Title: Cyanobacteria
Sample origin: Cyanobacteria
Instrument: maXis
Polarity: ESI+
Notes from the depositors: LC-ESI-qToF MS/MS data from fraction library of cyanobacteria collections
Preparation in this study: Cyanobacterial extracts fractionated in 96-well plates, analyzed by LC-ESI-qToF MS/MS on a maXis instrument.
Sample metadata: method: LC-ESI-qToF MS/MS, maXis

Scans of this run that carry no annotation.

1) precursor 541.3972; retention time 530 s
n, Ion m/z, rel_int
1, 148.074, 8
2, 165.087, 7
3, 177.113, 6
4, 263.122, 11
5, 313.197, 6
6, 335.037, 8
7, 497.286, 6
8, 499.493, 7
9, 511.386, 15
10, 512.395, 8
11, 519.013, 6
12, 521.323, 6
13, 537.881, 6
14, 541.396, 100

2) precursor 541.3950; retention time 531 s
n, Ion m/z, rel_int
1, 133.084, 4
2, 178.069, 5
3, 221.123, 4
4, 427.188, 3
5, 480.482, 6
6, 489.056, 3
7, 498.493, 4
8, 500.482, 3
9, 507.494, 6
10, 509.367, 4
11, 510.366, 4
12, 511.390, 9
13, 512.376, 3
14, 541.397, 100

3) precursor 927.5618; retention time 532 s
n, Ion m/z, rel_int
1, 189.083, 5
2, 337.263, 4
3, 399.222, 5
4, 567.952, 4
5, 658.349, 5
6, 673.335, 9
7, 766.499, 5
8, 787.822, 5
9, 832.435, 4
10, 923.020, 22
11, 923.156, 6
12, 923.554, 6
13, 924.015, 13
14, 927.564, 100

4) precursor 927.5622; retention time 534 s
n, Ion m/z, rel_int
1, 226.953, 6
2, 310.164, 4
3, 515.893, 4
4, 657.339, 8
5, 658.330, 5
6, 663.230, 3
7, 673.340, 6
8, 677.992, 3
9, 791.997, 4
10, 923.007, 15
11, 924.002, 4
12, 925.007, 4
13, 925.545, 5
14, 927.562, 100

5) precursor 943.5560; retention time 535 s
n, Ion m/z, rel_int
1, 201.038, 3
2, 347.093, 7
3, 363.097, 4
4, 477.151, 6
5, 519.201, 7
6, 520.208, 5
7, 591.220, 6
8, 657.347, 6
9, 729.364, 20
10, 730.370, 7
11, 772.412, 3
12, 925.560, 5
13, 941.614, 3
14, 943.558, 100

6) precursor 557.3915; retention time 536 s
n, Ion m/z, rel_int
1, 210.109, 7
2, 238.149, 9
3, 319.174, 8
4, 339.152, 7
5, 362.819, 9
6, 423.268, 8
7, 438.663, 7
8, 525.360, 18
9, 526.378, 9
10, 537.436, 12
11, 538.024, 9
12, 554.258, 10
13, 554.477, 7
14, 557.391, 100

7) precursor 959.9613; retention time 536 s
n, Ion m/z, rel_int
1, 215.004, 82
2, 238.140, 73
3, 281.106, 75
4, 581.273, 80
5, 585.281, 78
6, 650.267, 75
7, 659.343, 73
8, 696.963, 72
9, 745.327, 98
10, 861.384, 80
11, 907.801, 72
12, 944.419, 92
13, 956.914, 80
14, 957.404, 100

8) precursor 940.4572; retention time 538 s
n, Ion m/z, rel_int
1, 363.091, 25
2, 477.158, 31
3, 519.203, 50
4, 591.224, 15
5, 657.346, 30
6, 673.305, 19
7, 729.366, 100
8, 730.368, 62
9, 731.366, 17
10, 771.407, 26
11, 772.408, 18
12, 802.408, 13
13, 925.536, 19
14, 940.459, 15

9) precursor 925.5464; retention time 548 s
n, Ion m/z, rel_int
1, 657.357, 4
2, 789.992, 4
3, 922.009, 100
4, 923.014, 41
5, 924.015, 8
6, 925.545, 27

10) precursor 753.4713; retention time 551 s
n, Ion m/z, rel_int
1, 341.241, 9
2, 387.128, 11
3, 495.287, 16
4, 497.228, 11
5, 539.281, 19
6, 567.312, 20
7, 569.316, 8
8, 589.478, 14
9, 715.531, 12
10, 749.471, 10
11, 749.524, 9
12, 750.528, 12
13, 751.540, 9
14, 753.476, 100

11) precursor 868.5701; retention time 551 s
n, Ion m/z, rel_int
1, 169.090, 7
2, 200.166, 6
3, 201.167, 10
4, 226.955, 6
5, 242.930, 6
6, 291.195, 6
7, 293.059, 8
8, 347.123, 6
9, 351.258, 6
10, 704.376, 6
11, 714.416, 7
12, 747.516, 6
13, 793.295, 6
14, 868.574, 100

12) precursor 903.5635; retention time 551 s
n, Ion m/z, rel_int
1, 141.129, 13
2, 201.113, 56
3, 251.204, 16
4, 311.257, 100
5, 312.262, 51
6, 325.240, 17
7, 413.252, 15
8, 437.331, 20
9, 455.336, 32
10, 561.446, 29
11, 562.454, 15
12, 579.457, 31
13, 580.460, 22
14, 723.499, 18

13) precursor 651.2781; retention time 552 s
n, Ion m/z, rel_int
1, 491.242, 9
2, 492.252, 2
3, 501.225, 3
4, 503.203, 3
5, 505.257, 2
6, 535.238, 3
7, 550.257, 27
8, 551.257, 15
9, 552.262, 4
10, 553.280, 2
11, 563.230, 5
12, 564.228, 3
13, 583.397, 2
14, 651.281, 100

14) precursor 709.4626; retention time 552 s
n, Ion m/z, rel_int
1, 149.097, 4
2, 239.084, 5
3, 311.255, 4
4, 325.212, 6
5, 327.193, 4
6, 465.331, 4
7, 483.035, 4
8, 549.455, 4
9, 667.411, 7
10, 668.436, 6
11, 671.924, 4
12, 706.729, 4
13, 707.493, 9
14, 709.465, 100

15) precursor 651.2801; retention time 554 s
n, Ion m/z, rel_int
1, 491.243, 6
2, 492.249, 4
3, 501.227, 6
4, 505.253, 3
5, 536.244, 5
6, 550.257, 33
7, 551.264, 15
8, 552.261, 3
9, 563.229, 4
10, 564.232, 3
11, 647.425, 3
12, 649.378, 3
13, 649.457, 5
14, 651.281, 100

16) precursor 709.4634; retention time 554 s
n, Ion m/z, rel_int
1, 242.286, 3
2, 257.254, 4
3, 313.275, 6
4, 325.245, 3
5, 326.174, 3
6, 345.090, 3
7, 466.541, 4
8, 479.124, 3
9, 547.162, 3
10, 583.881, 3
11, 672.951, 3
12, 702.544, 3
13, 706.519, 3
14, 709.464, 100

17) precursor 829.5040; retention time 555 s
n, Ion m/z, rel_int
1, 226.958, 14
2, 301.090, 20
3, 313.277, 11
4, 497.224, 11
5, 519.310, 14
6, 579.320, 13
7, 591.309, 20
8, 647.375, 12
9, 701.421, 13
10, 702.431, 17
11, 825.547, 43
12, 826.551, 15
13, 827.575, 12
14, 829.506, 100

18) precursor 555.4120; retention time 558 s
n, Ion m/z, rel_int
1, 148.073, 4
2, 178.079, 5
3, 226.950, 4
4, 238.094, 5
5, 271.157, 4
6, 300.910, 4
7, 359.200, 5
8, 394.232, 4
9, 469.790, 5
10, 511.162, 4
11, 524.386, 4
12, 525.406, 9
13, 538.329, 4
14, 555.412, 100

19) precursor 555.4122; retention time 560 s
n, Ion m/z, rel_int
1, 136.067, 1
2, 148.074, 3
3, 178.073, 1
4, 262.130, 3
5, 294.116, 2
6, 424.703, 1
7, 523.382, 2
8, 524.386, 3
9, 525.402, 5
10, 526.405, 3
11, 527.410, 3
12, 539.428, 1
13, 553.261, 2
14, 555.413, 100

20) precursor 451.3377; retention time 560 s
n, Ion m/z, rel_int
1, 121.096, 3
2, 147.118, 3
3, 219.136, 3
4, 228.268, 2
5, 265.131, 3
6, 314.833, 3
7, 371.169, 4
8, 378.300, 3
9, 381.292, 5
10, 392.258, 3
11, 418.466, 3
12, 433.306, 3
13, 449.294, 3
14, 451.337, 100

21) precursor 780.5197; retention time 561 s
n, Ion m/z, rel_int
1, 200.164, 1
2, 226.950, 1
3, 313.271, 1
4, 423.343, 7
5, 424.341, 2
6, 527.279, 1
7, 601.458, 1
8, 634.897, 1
9, 646.825, 2
10, 776.527, 1
11, 776.565, 1
12, 777.479, 3
13, 778.468, 2
14, 780.522, 100

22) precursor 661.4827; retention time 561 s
n, Ion m/z, rel_int
1, 101.029, 10
2, 158.959, 7
3, 250.140, 8
4, 252.876, 11
5, 301.209, 8
6, 353.276, 7
7, 401.728, 7
8, 422.859, 10
9, 430.919, 7
10, 527.344, 8
11, 617.923, 9
12, 658.487, 9
13, 659.282, 11
14, 661.485, 100

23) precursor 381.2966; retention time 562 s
n, Ion m/z, rel_int
1, 101.001, 7
2, 104.090, 7
3, 109.102, 14
4, 140.996, 8
5, 143.069, 7
6, 199.145, 7
7, 216.111, 7
8, 313.204, 9
9, 334.855, 8
10, 343.310, 8
11, 365.342, 7
12, 379.195, 7
13, 381.298, 100

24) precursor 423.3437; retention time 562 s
n, Ion m/z, rel_int
1, 105.069, 8
2, 179.153, 6
3, 313.094, 7
4, 344.805, 8
5, 353.275, 10
6, 367.691, 8
7, 375.985, 7
8, 393.406, 7
9, 407.357, 8
10, 409.295, 7
11, 423.345, 100

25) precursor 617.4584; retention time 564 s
n, Ion m/z, rel_int
1, 133.084, 6
2, 141.093, 6
3, 227.202, 6
4, 252.883, 5
5, 305.182, 6
6, 308.351, 5
7, 407.421, 6
8, 409.380, 6
9, 444.456, 5
10, 488.378, 5
11, 600.391, 5
12, 614.427, 6
13, 615.440, 5
14, 617.460, 100

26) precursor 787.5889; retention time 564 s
n, Ion m/z, rel_int
1, 226.950, 19
2, 285.181, 10
3, 362.935, 8
4, 445.967, 9
5, 502.349, 10
6, 577.497, 9
7, 599.382, 8
8, 663.330, 12
9, 707.147, 8
10, 748.940, 8
11, 783.519, 8
12, 785.492, 9
13, 785.845, 8
14, 787.590, 100

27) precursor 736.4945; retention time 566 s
n, Ion m/z, rel_int
1, 131.091, 5
2, 190.069, 6
3, 201.113, 9
4, 236.218, 6
5, 331.240, 5
6, 334.807, 7
7, 423.206, 5
8, 481.588, 5
9, 506.223, 6
10, 511.276, 6
11, 537.525, 5
12, 580.356, 7
13, 733.463, 6
14, 736.493, 100

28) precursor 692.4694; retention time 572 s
n, Ion m/z, rel_int
1, 267.073, 5
2, 369.327, 5
3, 420.882, 9
4, 438.278, 9
5, 447.377, 5
6, 496.470, 8
7, 514.483, 21
8, 515.489, 8
9, 516.488, 6
10, 621.496, 6
11, 673.498, 5
12, 689.482, 8
13, 690.508, 6
14, 692.473, 100

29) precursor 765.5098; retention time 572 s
n, Ion m/z, rel_int
1, 155.111, 12
2, 249.149, 11
3, 311.259, 15
4, 313.271, 11
5, 466.377, 11
6, 495.296, 13
7, 511.280, 18
8, 587.470, 11
9, 604.461, 11
10, 695.514, 10
11, 697.526, 10
12, 747.494, 12
13, 763.500, 16
14, 765.510, 100

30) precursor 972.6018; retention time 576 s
n, Ion m/z, rel_int
1, 199.047, 11
2, 226.953, 15
3, 294.934, 11
4, 363.095, 16
5, 430.912, 15
6, 566.885, 11
7, 680.442, 12
8, 702.845, 11
9, 702.892, 15
10, 731.390, 19
11, 757.474, 12
12, 883.501, 12
13, 970.591, 20
14, 972.602, 100

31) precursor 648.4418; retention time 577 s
n, Ion m/z, rel_int
1, 122.095, 5
2, 168.095, 4
3, 200.163, 6
4, 279.073, 5
5, 299.166, 6
6, 307.314, 5
7, 310.210, 4
8, 354.234, 5
9, 430.915, 7
10, 442.856, 5
11, 447.928, 5
12, 536.326, 6
13, 596.783, 6
14, 648.443, 100

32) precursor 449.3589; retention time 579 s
n, Ion m/z, rel_int
1, 106.955, 4
2, 123.080, 6
3, 158.956, 5
4, 165.095, 5
5, 211.125, 4
6, 226.953, 4
7, 237.179, 5
8, 294.923, 5
9, 354.275, 4
10, 381.305, 6
11, 382.851, 5
12, 428.991, 4
13, 447.322, 4
14, 449.359, 100

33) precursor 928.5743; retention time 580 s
n, Ion m/z, rel_int
1, 218.141, 8
2, 226.949, 9
3, 268.163, 7
4, 281.060, 7
5, 362.959, 8
6, 467.378, 10
7, 583.266, 8
8, 619.284, 7
9, 667.725, 7
10, 713.422, 9
11, 739.450, 14
12, 881.624, 8
13, 924.000, 15
14, 928.576, 100

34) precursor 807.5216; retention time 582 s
n, Ion m/z, rel_int
1, 202.094, 9
2, 316.109, 12
3, 333.208, 13
4, 373.115, 10
5, 425.176, 12
6, 435.363, 10
7, 495.292, 10
8, 511.288, 10
9, 523.192, 11
10, 679.397, 12
11, 719.441, 13
12, 759.468, 18
13, 805.509, 40
14, 807.521, 100

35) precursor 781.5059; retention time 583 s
n, Ion m/z, rel_int
1, 226.950, 6
2, 301.088, 7
3, 315.105, 4
4, 373.108, 4
5, 385.183, 5
6, 455.193, 5
7, 469.206, 4
8, 495.294, 7
9, 496.292, 4
10, 567.314, 7
11, 595.337, 3
12, 609.366, 4
13, 779.489, 6
14, 781.507, 100

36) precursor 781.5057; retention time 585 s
n, Ion m/z, rel_int
1, 301.091, 4
2, 373.114, 3
3, 385.183, 7
4, 455.190, 5
5, 469.204, 2
6, 495.291, 6
7, 511.248, 3
8, 554.300, 3
9, 567.309, 7
10, 595.345, 4
11, 637.382, 3
12, 763.497, 3
13, 779.492, 5
14, 781.506, 100

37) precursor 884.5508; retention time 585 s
n, Ion m/z, rel_int
1, 216.143, 5
2, 218.132, 5
3, 218.917, 5
4, 226.950, 5
5, 259.075, 5
6, 371.851, 5
7, 439.334, 9
8, 471.098, 6
9, 473.103, 11
10, 495.573, 5
11, 669.418, 6
12, 695.431, 6
13, 880.584, 7
14, 884.549, 100

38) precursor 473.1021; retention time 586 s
n, Ion m/z, rel_int
1, 116.052, 11
2, 128.142, 8
3, 172.114, 31
4, 268.020, 7
5, 288.029, 9
6, 471.104, 100
7, 471.326, 5
8, 473.103, 64

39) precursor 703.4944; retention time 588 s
n, Ion m/z, rel_int
1, 116.055, 5
2, 158.967, 6
3, 226.951, 13
4, 269.152, 6
5, 354.091, 6
6, 362.929, 9
7, 409.058, 5
8, 431.163, 5
9, 435.779, 5
10, 466.538, 10
11, 498.903, 7
12, 570.435, 6
13, 665.449, 9
14, 703.495, 100

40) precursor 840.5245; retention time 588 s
n, Ion m/z, rel_int
1, 109.102, 8
2, 216.139, 8
3, 217.147, 8
4, 226.950, 23
5, 275.074, 10
6, 311.010, 9
7, 362.922, 10
8, 430.927, 8
9, 585.442, 8
10, 625.386, 12
11, 626.433, 9
12, 651.408, 36
13, 686.358, 8
14, 840.523, 100

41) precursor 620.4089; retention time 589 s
n, Ion m/z, rel_int
1, 226.958, 9
2, 264.121, 7
3, 315.176, 9
4, 352.894, 15
5, 353.268, 7
6, 367.236, 8
7, 448.299, 9
8, 500.455, 8
9, 506.766, 7
10, 562.756, 10
11, 562.827, 9
12, 617.928, 9
13, 618.425, 20
14, 620.408, 100

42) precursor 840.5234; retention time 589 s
n, Ion m/z, rel_int
1, 216.142, 8
2, 217.150, 4
3, 226.952, 11
4, 293.053, 3
5, 430.915, 3
6, 566.880, 9
7, 634.883, 3
8, 651.408, 3
9, 652.406, 4
10, 702.869, 4
11, 782.493, 4
12, 837.483, 3
13, 838.617, 3
14, 840.524, 100

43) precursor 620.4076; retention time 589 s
n, Ion m/z, rel_int
1, 158.964, 12
2, 175.143, 8
3, 221.141, 7
4, 315.045, 7
5, 474.118, 7
6, 482.187, 8
7, 488.879, 7
8, 540.284, 7
9, 547.842, 8
10, 604.671, 7
11, 605.376, 7
12, 617.411, 7
13, 617.462, 13
14, 620.411, 100

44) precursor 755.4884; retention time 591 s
n, Ion m/z, rel_int
1, 226.951, 3
2, 241.068, 2
3, 357.151, 8
4, 358.156, 2
5, 363.250, 3
6, 405.298, 4
7, 429.173, 5
8, 451.298, 2
9, 469.280, 7
10, 541.297, 27
11, 542.303, 8
12, 555.318, 3
13, 737.474, 4
14, 755.490, 100

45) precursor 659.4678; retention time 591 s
n, Ion m/z, rel_int
1, 226.944, 9
2, 231.049, 9
3, 257.145, 8
4, 273.219, 10
5, 456.822, 8
6, 484.861, 9
7, 500.241, 8
8, 592.754, 8
9, 592.803, 10
10, 620.393, 8
11, 643.509, 10
12, 657.374, 8
13, 657.469, 17
14, 659.470, 100

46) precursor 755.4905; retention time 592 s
n, Ion m/z, rel_int
1, 185.046, 4
2, 315.097, 5
3, 357.153, 8
4, 429.174, 5
5, 451.303, 4
6, 469.277, 5
7, 470.281, 5
8, 541.300, 15
9, 542.245, 4
10, 542.302, 10
11, 711.388, 5
12, 711.956, 4
13, 737.485, 4
14, 755.492, 100

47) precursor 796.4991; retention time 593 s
n, Ion m/z, rel_int
1, 121.064, 5
2, 216.155, 5
3, 218.137, 9
4, 227.133, 5
5, 294.243, 5
6, 406.353, 7
7, 466.534, 6
8, 581.358, 21
9, 581.428, 5
10, 607.383, 11
11, 608.385, 7
12, 793.507, 13
13, 794.510, 12
14, 796.496, 100

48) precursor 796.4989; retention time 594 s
n, Ion m/z, rel_int
1, 217.144, 8
2, 226.956, 6
3, 303.148, 3
4, 344.993, 2
5, 467.536, 2
6, 581.362, 9
7, 607.379, 6
8, 608.375, 4
9, 710.421, 3
10, 780.536, 3
11, 792.542, 2
12, 793.509, 5
13, 794.516, 4
14, 796.499, 100

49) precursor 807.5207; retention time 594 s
n, Ion m/z, rel_int
1, 226.951, 12
2, 309.257, 8
3, 357.181, 8
4, 385.190, 10
5, 400.202, 7
6, 475.315, 8
7, 482.799, 7
8, 497.311, 8
9, 551.279, 9
10, 552.277, 9
11, 672.852, 7
12, 791.502, 7
13, 805.510, 32
14, 807.524, 100

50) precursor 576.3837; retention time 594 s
n, Ion m/z, rel_int
1, 226.944, 5
2, 301.249, 5
3, 340.696, 5
4, 410.758, 6
5, 411.319, 7
6, 442.096, 6
7, 461.398, 6
8, 566.397, 6
9, 567.530, 6
10, 573.447, 32
11, 574.402, 6
12, 574.450, 19
13, 574.870, 5
14, 576.384, 100

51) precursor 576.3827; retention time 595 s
n, Ion m/z, rel_int
1, 144.087, 9
2, 184.172, 7
3, 243.961, 7
4, 265.183, 7
5, 312.260, 7
6, 439.263, 7
7, 442.872, 7
8, 494.785, 8
9, 540.381, 8
10, 561.364, 7
11, 573.445, 13
12, 574.402, 12
13, 574.449, 9
14, 576.385, 100

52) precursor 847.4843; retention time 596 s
n, Ion m/z, rel_int
1, 299.070, 30
2, 495.293, 20
3, 511.248, 26
4, 567.310, 61
5, 568.320, 19
6, 587.470, 24
7, 588.465, 19
8, 610.366, 22
9, 781.503, 100
10, 782.512, 56
11, 783.504, 20
12, 803.483, 42
13, 804.486, 26
14, 813.480, 30

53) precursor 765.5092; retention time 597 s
n, Ion m/z, rel_int
1, 155.110, 3
2, 219.215, 3
3, 292.200, 3
4, 311.257, 7
5, 312.269, 3
6, 473.311, 6
7, 495.290, 30
8, 496.297, 9
9, 509.261, 4
10, 511.281, 9
11, 603.449, 3
12, 604.471, 3
13, 763.495, 29
14, 765.512, 100

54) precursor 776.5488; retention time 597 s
n, Ion m/z, rel_int
1, 185.043, 6
2, 301.088, 6
3, 311.258, 16
4, 315.104, 12
5, 357.153, 25
6, 429.170, 9
7, 495.291, 35
8, 511.250, 16
9, 525.267, 6
10, 567.312, 100
11, 568.316, 5
12, 609.359, 9
13, 639.366, 6
14, 763.494, 10

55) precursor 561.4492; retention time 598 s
n, Ion m/z, rel_int
1, 109.100, 18
2, 133.100, 12
3, 135.116, 22
4, 145.100, 15
5, 173.134, 16
6, 199.137, 12
7, 309.243, 12
8, 311.259, 13
9, 471.423, 20
10, 479.409, 15
11, 489.427, 13
12, 545.456, 100
13, 546.458, 26
14, 561.450, 22

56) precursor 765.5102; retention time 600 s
n, Ion m/z, rel_int
1, 237.220, 1
2, 291.188, 2
3, 309.244, 1
4, 311.259, 3
5, 312.260, 1
6, 473.320, 1
7, 495.294, 9
8, 496.294, 4
9, 511.286, 7
10, 512.299, 1
11, 585.447, 1
12, 603.460, 1
13, 763.495, 13
14, 765.511, 100

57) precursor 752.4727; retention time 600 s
n, Ion m/z, rel_int
1, 285.235, 15
2, 397.142, 17
3, 469.158, 12
4, 537.342, 11
5, 563.356, 14
6, 625.355, 89
7, 626.347, 48
8, 709.378, 12
9, 711.372, 14
10, 713.393, 11
11, 737.488, 14
12, 749.533, 13
13, 750.484, 11
14, 752.471, 100

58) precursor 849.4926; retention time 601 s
n, Ion m/z, rel_int
1, 259.076, 11
2, 495.292, 13
3, 527.284, 7
4, 535.285, 56
5, 536.286, 17
6, 567.314, 21
7, 568.318, 14
8, 781.506, 100
9, 782.512, 65
10, 783.512, 16
11, 803.490, 14
12, 804.485, 14
13, 813.479, 12
14, 846.493, 7

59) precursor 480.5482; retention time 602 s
n, Ion m/z, rel_int
1, 243.289, 6
2, 257.311, 7
3, 291.158, 5
4, 436.482, 5
5, 449.231, 6
6, 464.524, 4
7, 477.322, 14
8, 478.323, 5
9, 478.532, 5
10, 480.551, 100

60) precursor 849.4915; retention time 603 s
n, Ion m/z, rel_int
1, 259.078, 10
2, 299.075, 8
3, 512.256, 9
4, 527.281, 8
5, 535.285, 50
6, 536.284, 14
7, 567.313, 22
8, 568.316, 9
9, 781.505, 100
10, 782.507, 33
11, 783.513, 12
12, 803.486, 32
13, 804.493, 19
14, 813.476, 20
